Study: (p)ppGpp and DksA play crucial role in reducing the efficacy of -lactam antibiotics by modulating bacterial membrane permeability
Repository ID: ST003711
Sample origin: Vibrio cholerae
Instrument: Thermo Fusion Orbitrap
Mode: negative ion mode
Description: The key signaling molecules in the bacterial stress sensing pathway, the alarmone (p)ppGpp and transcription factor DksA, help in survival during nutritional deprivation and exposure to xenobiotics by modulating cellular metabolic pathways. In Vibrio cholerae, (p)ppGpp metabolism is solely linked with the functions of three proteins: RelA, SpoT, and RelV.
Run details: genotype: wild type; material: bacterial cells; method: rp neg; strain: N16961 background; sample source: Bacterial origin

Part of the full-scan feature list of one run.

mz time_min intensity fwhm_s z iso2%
301.896 2.20 2.0e4 11 - -
235.919 2.20 1.7e4 7 - -
176.975 2.20 1.7e4 11 - -
273.002 2.20 1.6e4 7 - -
236.969 2.20 1.5e4 11 - -
275.866 2.20 1.4e4 7 - -
294.975 2.20 1.4e4 7 - -
236.978 2.20 1.3e4 11 - -
233.934 2.20 1.3e4 11 - -
345.916 2.20 1.3e4 7 - -
208.912 2.20 1.2e4 9 - -
372.935 2.20 1.2e4 7 - -
318.999 2.20 1.2e4 7 - -
380.120 2.20 1.1e4 7 - -
423.933 2.20 1.1e4 7 - -
268.903 2.20 1.0e4 9 - -
272.993 2.20 1.0e4 7 - -
253.910 2.20 9.8e3 7 - -
214.996 2.20 9.8e3 7 - -
265.919 2.20 9.5e3 9 - -
314.987 2.20 9.1e3 7 - -
312.948 2.20 8.9e3 7 - -
242.892 2.20 8.7e3 7 - -
247.046 2.20 7.8e3 14 - -
285.962 2.20 7.8e3 7 - -
363.988 2.20 6.3e3 7 - -
217.962 2.20 5.5e3 7 - -
217.952 2.20 5.4e3 7 - -
441.001 2.20 4.8e3 7 - -
391.900 2.20 4.8e3 12 - -
189.957 2.20 4.4e3 9 - -
325.016 2.20 4.0e3 7 - -
374.875 2.20 3.8e3 9 - -
193.816 2.20 3.7e3 9 - -
198.957 2.20 3.4e3 9 - -
325.089 2.23 2.7e4 11 - -
274.976 2.23 1.6e4 11 - -
268.959 2.23 1.3e4 11 - -
282.971 2.23 1.2e4 11 - -
397.917 2.23 1.2e4 12 - -
269.911 2.23 8.7e3 7 - -
286.932 2.23 8.0e3 11 - -
126.056 2.23 7.8e3 12 - -
379.912 2.23 7.6e3 11 - -
352.919 2.23 6.4e3 9 - -
346.920 2.23 5.5e3 9 - -
303.893 2.23 4.3e3 7 - -
252.995 2.23 4.3e3 19 - -
82.066 2.23 4.0e3 11 - -
301.921 2.23 3.1e3 16 - -
285.949 2.23 2.9e3 7 - -
145.051 2.26 2.9e4 16 - -
308.099 2.26 2.6e4 14 - -
216.877 2.26 1.8e4 156 - -
144.030 2.26 1.6e4 12 - -
241.899 2.26 1.3e4 65 - -
298.070 2.26 7.6e3 11 - -
226.016 2.26 7.3e3 16 - -
554.124 2.26 4.7e3 25 - -
141.019 2.26 4.3e3 16 - -
243.899 2.29 3.1e4 16 - -
257.914 2.29 2.9e4 131 - -
90.993 2.29 1.9e4 35 - -
226.909 2.29 9.7e3 71 - -
262.093 2.29 8.7e3 12 - -
189.040 2.29 7.8e3 9 - -
100.004 2.29 5.0e3 51 - -
159.887 2.29 3.9e3 73 - -
346.056 2.32 1.8e4 21 - -
91.014 2.32 1.8e4 12 - -
335.891 2.32 1.7e4 133 - -
420.841 2.32 1.2e4 32 - -
147.030 2.32 1.1e4 18 - -
245.895 2.32 1.1e4 14 - -
163.897 2.32 8.5e3 62 - -
122.894 2.32 6.9e3 16 - -
237.908 2.32 5.3e3 92 - -
169.834 2.32 4.8e3 11 - -
197.902 2.35 2.4e4 92 - -
275.880 2.35 2.3e4 173 - -
236.930 2.35 2.3e4 127 - -
307.856 2.35 2.2e4 103 - -
125.873 2.35 2.0e4 97 - -
179.936 2.35 2.0e4 101 - -
134.866 2.35 1.9e4 127 - -
187.874 2.35 1.1e4 88 - -
424.818 2.35 8.5e3 97 - -
269.845 2.35 6.5e3 103 - -
488.829 2.35 6.3e3 48 - -
297.901 2.35 6.0e3 41 - -
283.913 2.35 5.2e3 19 - -
389.079 2.35 4.7e3 30 - -
410.813 2.35 3.2e3 25 - -
305.861 2.35 3.0e3 11 - -
95.025 2.35 2.8e3 9 - -
127.870 2.38 1.4e4 99 - -
150.983 2.38 1.4e4 269 - -
231.871 2.38 1.1e4 12 - -
260.916 2.38 9.5e3 101 - -
361.872 2.38 5.1e3 11 - -
291.884 2.38 4.1e3 12 - -
338.859 2.38 3.7e3 11 - -
246.965 2.38 3.6e3 34 - -
172.958 2.38 3.2e3 27 - -
511.792 2.38 3.1e3 21 - -
124.891 2.38 3.0e3 19 - -
209.919 2.41 8.5e3 34 - -
219.863 2.41 7.9e3 32 - -
309.857 2.41 7.4e3 65 - -
195.968 2.41 5.9e3 39 - -
91.235 2.41 5.8e3 14 - -
168.949 2.41 4.5e3 73 - -
307.896 2.41 4.0e3 27 - -
247.885 2.41 3.1e3 46 - -
179.035 2.41 2.9e3 28 - -
228.963 2.41 2.7e3 11 - -
224.921 2.44 1.5e4 94 - -
316.042 2.44 7.2e3 11 - -
324.989 2.44 7.2e3 12 - -
370.996 2.44 5.7e3 9 - -
137.899 2.44 5.3e3 27 - -
286.908 2.44 5.2e3 12 - -
388.874 2.44 3.4e3 18 - -
304.914 2.44 3.2e3 14 - -
232.945 2.44 3.1e3 35 - -
248.054 2.47 3.2e4 11 - -
180.067 2.47 1.8e4 11 - -
146.961 2.47 1.0e4 30 - -
311.050 2.47 9.2e3 12 - -
281.036 2.47 6.7e3 11 - -
213.873 2.47 5.4e3 48 - -
185.045 2.47 5.1e3 25 - -
433.837 2.47 3.9e3 16 - -
246.865 2.47 3.6e3 16 - -
174.887 2.47 3.5e3 23 - -
201.113 2.47 3.1e3 16 - -
223.902 2.47 2.9e3 16 - -
141.056 2.50 7.6e3 25 - -
251.017 2.50 6.5e3 18 - -
342.825 2.50 4.9e3 37 - -
209.004 2.50 4.3e3 16 - -
238.025 2.50 3.6e3 7 - -
257.955 2.50 3.5e3 12 - -
533.174 2.50 3.4e3 12 - -
110.025 2.50 3.3e3 23 - -
209.927 2.50 3.3e3 16 - -
275.010 2.53 2.8e4 7 - -
102.019 2.53 2.7e4 34 - -
229.874 2.53 2.6e4 71 - -
279.039 2.53 2.2e4 14 - -
173.926 2.53 1.3e4 62 - -
342.997 2.53 9.0e3 7 - -
153.900 2.53 7.5e3 76 - -
295.906 2.53 5.2e3 94 - -
336.859 2.53 4.1e3 25 - -
155.010 2.53 3.8e3 51 - -
263.956 2.53 3.7e3 81 - -
395.909 2.53 3.2e3 39 - -
301.919 2.53 2.8e3 18 - -
192.959 2.53 2.7e3 19 - -
365.884 2.56 8.9e3 30 - -
389.003 2.56 6.9e3 7 - -
217.850 2.56 3.9e3 32 - -
211.915 2.56 3.5e3 23 - -
264.935 2.56 2.5e3 18 - -
437.831 2.56 2.3e3 11 - -
275.919 2.59 1.0e4 99 - -
190.018 2.59 5.8e3 14 - -
114.990 2.59 5.5e3 53 - -
324.943 2.59 4.7e3 32 - -
243.956 2.59 3.9e3 23 - -
231.944 2.59 3.4e3 55 - -
156.895 2.59 3.1e3 14 - -
353.896 2.62 1.5e4 101 - -
88.988 2.62 1.2e4 113 - -
277.877 2.62 1.0e4 111 - -
224.909 2.62 8.2e3 30 - -
91.235 2.62 6.7e3 25 - -
232.935 2.62 5.1e3 188 - -
188.861 2.62 5.1e3 50 - -
256.008 2.62 4.5e3 11 - -
169.087 2.62 3.3e3 16 - -
377.005 2.62 3.3e3 14 - -
155.071 2.62 3.1e3 37 - -
197.890 2.65 2.0e4 58 - -
136.863 2.65 1.3e4 34 - -
163.847 2.65 9.2e3 30 - -
315.952 2.65 8.2e3 12 - -
189.871 2.65 8.2e3 30 - -
234.856 2.65 5.0e3 81 - -
324.846 2.65 4.5e3 16 - -
267.848 2.68 3.1e4 175 - -
193.012 2.68 2.6e4 16 - -
227.894 2.68 1.9e4 103 - -
119.907 2.68 5.8e3 64 - -
492.806 2.68 5.5e3 32 - -
260.999 2.68 5.5e3 18 - -
244.986 2.68 4.2e3 41 - -
165.844 2.68 3.8e3 32 - -
617.225 2.68 3.5e3 122 - -
